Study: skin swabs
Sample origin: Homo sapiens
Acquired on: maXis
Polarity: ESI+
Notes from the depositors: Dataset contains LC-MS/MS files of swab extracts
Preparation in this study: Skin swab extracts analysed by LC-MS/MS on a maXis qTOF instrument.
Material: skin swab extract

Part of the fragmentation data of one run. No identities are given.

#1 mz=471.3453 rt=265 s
118.062 9
133.086 9
171.116 30
197.155 9
224.137 8
226.217 100
227.213 8
246.141 10
257.235 10
263.123 12
289.079 11
295.222 8
304.172 11
315.161 8
361.197 10
378.194 8
430.099 8
469.165 8

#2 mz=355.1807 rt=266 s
103.055 24
167.107 30
207.133 25
212.247 33
235.202 31
239.172 33
244.211 27
260.233 23
262.220 33
278.949 23
289.214 56
296.263 30
298.854 27
320.259 25
331.194 24
339.268 73
353.240 28
355.186 100

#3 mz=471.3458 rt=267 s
89.059 32
110.034 33
153.127 23
157.098 34
171.113 45
195.099 24
226.222 43
240.224 23
242.024 28
267.125 27
299.183 24
318.238 27
333.155 29
434.305 22
435.307 22
455.278 30
469.337 24
471.351 100

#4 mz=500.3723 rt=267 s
89.061 38
115.074 34
117.100 56
133.085 60
177.113 34
185.035 30
233.173 28
249.099 28
356.184 29
371.186 35
409.109 37
425.245 35
457.209 65
465.127 28
467.188 28
479.317 29
481.293 30
483.355 100

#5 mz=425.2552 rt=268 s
101.062 11
270.240 100
270.292 5
271.245 23
323.220 6
360.148 8
380.227 4
387.101 4

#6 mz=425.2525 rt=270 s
103.034 10
147.096 12
159.137 11
185.120 11
187.145 15
200.051 100
201.060 21
226.216 21
270.257 13
301.164 13
309.253 10
341.092 11
344.150 10
367.254 61
368.260 18
378.080 14
406.233 11
407.273 10

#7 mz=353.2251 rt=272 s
145.110 25
153.124 22
158.130 21
212.239 26
213.228 25
234.130 25
251.183 34
256.261 22
261.228 37
262.225 20
271.163 21
271.195 23
287.206 31
289.224 19
307.224 100
308.218 26
335.223 95
351.229 22

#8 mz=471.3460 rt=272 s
103.074 19
146.079 13
159.080 16
171.132 21
205.146 12
219.070 15
226.205 21
271.179 23
272.169 18
290.186 13
313.216 22
352.258 18
352.290 100
353.297 26
407.292 19
425.366 17
455.331 13
468.298 17

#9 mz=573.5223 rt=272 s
89.059 21
103.079 26
201.098 16
285.145 15
287.268 12
302.136 15
367.265 100
368.261 51
369.271 15
419.219 20
457.111 6
474.798 13
519.285 5
552.379 21
569.335 13

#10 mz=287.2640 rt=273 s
226.216 100
227.218 14
270.243 9

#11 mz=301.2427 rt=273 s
226.216 100
227.219 13
284.221 15

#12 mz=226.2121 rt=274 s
113.965 11
194.053 2
209.152 8
226.216 100
